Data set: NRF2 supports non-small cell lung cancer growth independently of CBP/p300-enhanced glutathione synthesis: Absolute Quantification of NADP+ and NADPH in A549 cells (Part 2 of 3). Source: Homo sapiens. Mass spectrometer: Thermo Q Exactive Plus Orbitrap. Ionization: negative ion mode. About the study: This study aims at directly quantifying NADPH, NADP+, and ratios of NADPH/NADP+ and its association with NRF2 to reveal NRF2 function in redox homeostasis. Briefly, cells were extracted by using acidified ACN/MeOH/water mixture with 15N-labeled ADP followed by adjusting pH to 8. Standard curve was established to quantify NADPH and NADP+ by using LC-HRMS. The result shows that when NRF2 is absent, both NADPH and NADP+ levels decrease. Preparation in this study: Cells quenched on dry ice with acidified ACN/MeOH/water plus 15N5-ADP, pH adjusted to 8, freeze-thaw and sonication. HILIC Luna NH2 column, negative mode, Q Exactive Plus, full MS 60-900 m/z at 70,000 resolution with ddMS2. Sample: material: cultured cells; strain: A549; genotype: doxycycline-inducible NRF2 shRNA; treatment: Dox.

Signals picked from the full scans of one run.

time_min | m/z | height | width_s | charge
0.23 | 154.948 | 7.7e6 | 1 | -
0.23 | 60.017 | 3.1e6 | 1 | -
0.24 | 61.018 | 2.9e6 | 2 | -
0.24 | 60.017 | 3.1e6 | 2 | -
0.26 | 154.948 | 8.0e6 | 3 | -
0.28 | 61.989 | 5.1e6 | 1 | -
0.28 | 60.017 | 3.3e6 | 1 | -
0.29 | 61.989 | 5.6e6 | 2 | -
0.29 | 142.021 | 2.4e6 | 2 | -
0.30 | 61.018 | 2.7e6 | 2 | -
0.31 | 154.948 | 8.3e6 | 2 | -
0.32 | 141.017 | 5.5e7 | 2 | -
0.32 | 60.017 | 3.5e6 | 6 | -
0.33 | 65.015 | 2.9e6 | 3 | -
0.33 | 154.948 | 8.3e6 | 4 | -
0.33 | 175.043 | 2.4e6 | 6 | -
0.34 | 142.021 | 2.5e6 | 4 | -
0.35 | 61.989 | 5.9e6 | 3 | -
0.35 | 61.018 | 2.9e6 | 2 | -
0.37 | 175.043 | 2.6e6 | 3 | -
0.38 | 65.015 | 3.4e6 | 9 | -
0.39 | 141.017 | 8.2e7 | 4 | 1
0.39 | 61.989 | 6.1e6 | 2 | -
0.40 | 187.117 | 2.0e6 | 4 | -
0.41 | 154.948 | 7.4e6 | 1 | -
0.41 | 157.124 | 5.9e6 | 5 | 1
0.41 | 223.028 | 1.6e7 | 2 | -
0.41 | 299.006 | 1.2e7 | 5 | 1
0.41 | 239.060 | 1.1e7 | 3 | -
0.42 | 374.245 | 5.2e6 | 2 | 1
0.42 | 243.135 | 3.1e6 | 2 | 1
0.42 | 61.018 | 2.8e6 | 3 | -
0.42 | 141.017 | 5.6e8 | 2 | -
0.42 | 186.114 | 2.4e7 | 4 | -
0.42 | 445.200 | 2.6e6 | 2 | 1
0.42 | 428.277 | 2.1e6 | 3 | 1
0.43 | 257.151 | 1.3e7 | 4 | 1
0.43 | 175.043 | 1.1e7 | 2 | 1
0.43 | 381.010 | 7.8e6 | 4 | 1
0.43 | 230.140 | 5.3e6 | 4 | 1
